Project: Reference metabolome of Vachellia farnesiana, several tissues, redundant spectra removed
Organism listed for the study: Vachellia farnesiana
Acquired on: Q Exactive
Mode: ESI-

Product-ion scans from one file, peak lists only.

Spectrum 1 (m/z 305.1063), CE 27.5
Ion m/z | 96.959 | 98.955 | 305.107
INTENSITY | 100 | 5 | 39

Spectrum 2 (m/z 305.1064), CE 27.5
Ion m/z | 96.959 | 98.955 | 305.107
INTENSITY | 100 | 9 | 47

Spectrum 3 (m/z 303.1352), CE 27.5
Ion m/z | 59.013 | 96.959 | 108.044 | 122.060 | 124.076 | 136.076 | 167.057 | 168.066 | 180.066 | 185.118 | 216.139 | 243.114 | 259.145 | 303.136
INTENSITY | 23 | 100 | 16 | 61 | 40 | 77 | 5 | 81 | 11 | 9 | 6 | 7 | 8 | 56

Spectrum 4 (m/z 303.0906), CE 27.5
Ion m/z | 96.959 | 303.091
INTENSITY | 100 | 27

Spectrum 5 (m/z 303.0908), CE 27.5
Ion m/z | 96.959 | 223.133 | 303.091
INTENSITY | 100 | 4 | 14

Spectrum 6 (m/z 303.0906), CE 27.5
Ion m/z | 96.959 | 303.091
INTENSITY | 100 | 13

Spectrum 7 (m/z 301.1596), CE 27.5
Ion m/z | 59.013 | 123.008 | 138.031 | 139.038 | 217.072 | 285.133 | 286.136 | 299.144 | 301.160
INTENSITY | 1 | 1 | 1 | 1 | 1 | 1 | 2 | 1 | 100

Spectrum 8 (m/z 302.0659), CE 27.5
Ion m/z | 52.298 | 65.961 | 70.702 | 75.836 | 83.648 | 104.098 | 113.728 | 159.634 | 171.169 | 187.720 | 228.662
INTENSITY | 34 | 32 | 100 | 27 | 31 | 31 | 29 | 30 | 32 | 34 | 31

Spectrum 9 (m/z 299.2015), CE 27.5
Ion m/z | 59.012 | 217.003 | 299.201
INTENSITY | 1 | 2 | 100

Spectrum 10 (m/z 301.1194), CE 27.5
Ion m/z | 59.013 | 106.065 | 108.044 | 124.076 | 136.076 | 257.129 | 258.133 | 301.119
INTENSITY | 11 | 6 | 24 | 11 | 47 | 100 | 6 | 8

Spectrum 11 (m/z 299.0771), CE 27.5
Ion m/z | 93.033 | 137.023
INTENSITY | 52 | 100

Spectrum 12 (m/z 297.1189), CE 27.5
Ion m/z | 59.012 | 71.013 | 72.992 | 73.028 | 85.028 | 89.023 | 101.023 | 113.023 | 119.034 | 135.065 | 143.034 | 161.044 | 179.055 | 237.098 | 297.119
INTENSITY | 100 | 47 | 4 | 6 | 15 | 49 | 29 | 19 | 19 | 15 | 5 | 11 | 14 | 7 | 26

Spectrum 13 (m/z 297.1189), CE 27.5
Ion m/z | 59.012 | 71.013 | 72.992 | 73.028 | 83.013 | 85.028 | 89.023 | 96.959 | 101.023 | 113.023 | 119.034 | 135.044 | 135.066 | 143.034 | 161.045 | 179.055 | 237.097 | 297.119
INTENSITY | 100 | 55 | 6 | 6 | 4 | 16 | 67 | 9 | 44 | 19 | 29 | 39 | 22 | 5 | 16 | 16 | 5 | 38

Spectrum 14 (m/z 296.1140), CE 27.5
Ion m/z | 59.012 | 71.012 | 85.028 | 89.023 | 101.023 | 144.044 | 146.060 | 151.992 | 158.060 | 167.016 | 170.060 | 172.076 | 174.055 | 176.071 | 188.071 | 200.071 | 204.066 | 230.082 | 296.114
INTENSITY | 29 | 19 | 8 | 22 | 11 | 100 | 7 | 4 | 34 | 7 | 4 | 14 | 19 | 7 | 5 | 27 | 4 | 5 | 96

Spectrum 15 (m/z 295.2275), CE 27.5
Ion m/z | 139.112 | 155.107 | 171.102 | 183.102 | 277.217 | 295.228
INTENSITY | 3 | 5 | 6 | 54 | 12 | 100

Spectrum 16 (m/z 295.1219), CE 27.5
Ion m/z | 68.024 | 96.959 | 215.165 | 295.122
INTENSITY | 8 | 100 | 11 | 51

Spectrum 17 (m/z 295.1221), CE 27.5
Ion m/z | 96.959 | 215.165 | 295.122
INTENSITY | 100 | 11 | 53

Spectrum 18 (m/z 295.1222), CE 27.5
Ion m/z | 59.012 | 68.024 | 79.956 | 87.044 | 95.951 | 96.959 | 183.138 | 195.138 | 207.069 | 213.149 | 295.122
INTENSITY | 10 | 8 | 27 | 100 | 6 | 14 | 4 | 5 | 89 | 34 | 74

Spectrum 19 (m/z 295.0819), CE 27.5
Ion m/z | 59.012 | 68.024 | 69.027 | 96.959 | 121.028 | 122.032 | 295.083
INTENSITY | 5 | 16 | 4 | 5 | 100 | 4 | 4

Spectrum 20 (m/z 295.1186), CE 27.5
Ion m/z | 57.033 | 59.012 | 68.024 | 69.027 | 69.033 | 79.956 | 83.049 | 85.028 | 89.023 | 93.033 | 95.049 | 96.959 | 98.036 | 98.955 | 109.029 | 111.044 | 111.080 | 113.023 | 113.060 | 115.039 | 121.064 | 123.080 | 135.045 | 137.096 | 139.076 | 149.096 | 165.091 | 171.117 | 173.045 | 189.128 | 190.131 | 207.139 | 251.129 | 251.155 | 252.132 | 295.118
INTENSITY | 11 | 12 | 16 | 7 | 6 | 6 | 9 | 8 | 5 | 5 | 32 | 39 | 4 | 7 | 5 | 21 | 5 | 6 | 29 | 4 | 14 | 9 | 5 | 4 | 9 | 5 | 8 | 9 | 5 | 100 | 5 | 12 | 94 | 5 | 8 | 65

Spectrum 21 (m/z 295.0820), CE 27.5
Ion m/z | 67.018 | 93.033 | 111.044 | 121.028 | 155.034 | 173.045
INTENSITY | 4 | 26 | 5 | 24 | 5 | 100

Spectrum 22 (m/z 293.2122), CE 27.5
Ion m/z | 59.012 | 68.024 | 179.144 | 195.138 | 196.145 | 205.123 | 211.133 | 223.133 | 224.139 | 228.137 | 231.211 | 256.132 | 265.218 | 275.201 | 293.212
INTENSITY | 1 | 2 | 2 | 15 | 2 | 1 | 1 | 14 | 1 | 2 | 1 | 5 | 1 | 10 | 100

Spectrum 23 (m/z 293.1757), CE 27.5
Ion m/z | 68.024 | 71.013 | 177.091 | 192.115 | 205.123 | 220.146 | 221.154 | 222.157 | 236.105 | 237.109 | 293.176
INTENSITY | 8 | 8 | 6 | 7 | 8 | 48 | 100 | 6 | 74 | 4 | 6

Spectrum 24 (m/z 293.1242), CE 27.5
Ion m/z | 58.005 | 59.012 | 68.024 | 69.027 | 71.013 | 72.992 | 83.013 | 85.028 | 89.023 | 101.023 | 113.023 | 119.034 | 131.034 | 131.070 | 293.124
INTENSITY | 5 | 100 | 82 | 6 | 64 | 7 | 4 | 15 | 80 | 45 | 24 | 51 | 5 | 6 | 71

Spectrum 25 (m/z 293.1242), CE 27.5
Ion m/z | 59.013 | 68.024 | 71.012 | 85.028 | 85.065 | 89.023 | 96.959 | 101.023 | 113.023 | 113.059 | 119.034 | 131.070 | 293.124
INTENSITY | 28 | 18 | 18 | 6 | 15 | 18 | 2 | 13 | 5 | 2 | 8 | 56 | 100

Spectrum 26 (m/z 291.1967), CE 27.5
Ion m/z | 68.024 | 73.028 | 291.197
INTENSITY | 64 | 56 | 100

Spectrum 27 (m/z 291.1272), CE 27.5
Ion m/z | 68.024 | 96.959 | 120.995
INTENSITY | 71 | 15 | 100

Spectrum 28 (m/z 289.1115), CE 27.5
Ion m/z | 96.959 | 289.111
INTENSITY | 100 | 28

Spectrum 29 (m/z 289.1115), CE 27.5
Ion m/z | 96.959 | 289.111
INTENSITY | 100 | 23

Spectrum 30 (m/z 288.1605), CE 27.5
Ion m/z | 59.013 | 108.044 | 109.028 | 119.085 | 134.024 | 135.032 | 136.039 | 137.023 | 176.034 | 288.160
INTENSITY | 3 | 5 | 5 | 2 | 37 | 10 | 40 | 2 | 4 | 100

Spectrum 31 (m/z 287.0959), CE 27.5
Ion m/z | 96.959 | 287.096
INTENSITY | 100 | 9

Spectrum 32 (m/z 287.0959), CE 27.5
Ion m/z | 96.959 | 287.096
INTENSITY | 100 | 12

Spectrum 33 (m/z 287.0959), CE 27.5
Ion m/z | 96.959 | 287.096
INTENSITY | 100 | 13

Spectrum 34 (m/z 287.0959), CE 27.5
Ion m/z | 96.959
INTENSITY | 100

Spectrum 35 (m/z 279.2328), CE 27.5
Ion m/z | 70.598 | 207.884 | 279.233
INTENSITY | 2 | 1 | 100

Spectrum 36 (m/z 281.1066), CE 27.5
Ion m/z | 96.959 | 201.149 | 281.106
INTENSITY | 100 | 11 | 51

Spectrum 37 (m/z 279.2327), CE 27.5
Ion m/z | 59.012 | 96.959 | 261.223 | 279.233
INTENSITY | 1 | 2 | 1 | 100

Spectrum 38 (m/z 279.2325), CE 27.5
Ion m/z | 59.012 | 71.012 | 96.959 | 108.913 | 139.001 | 219.030 | 261.223 | 279.233
INTENSITY | 2 | 1 | 1 | 1 | 1 | 1 | 1 | 100

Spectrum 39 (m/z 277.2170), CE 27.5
Ion m/z | 59.012 | 71.012 | 233.226 | 259.206 | 275.202 | 277.217
INTENSITY | 1 | 1 | 1 | 1 | 1 | 100

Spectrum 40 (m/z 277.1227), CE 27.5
Ion m/z | 58.028 | 96.959 | 99.055 | 133.068 | 143.045 | 277.123
INTENSITY | 12 | 4 | 18 | 40 | 100 | 27
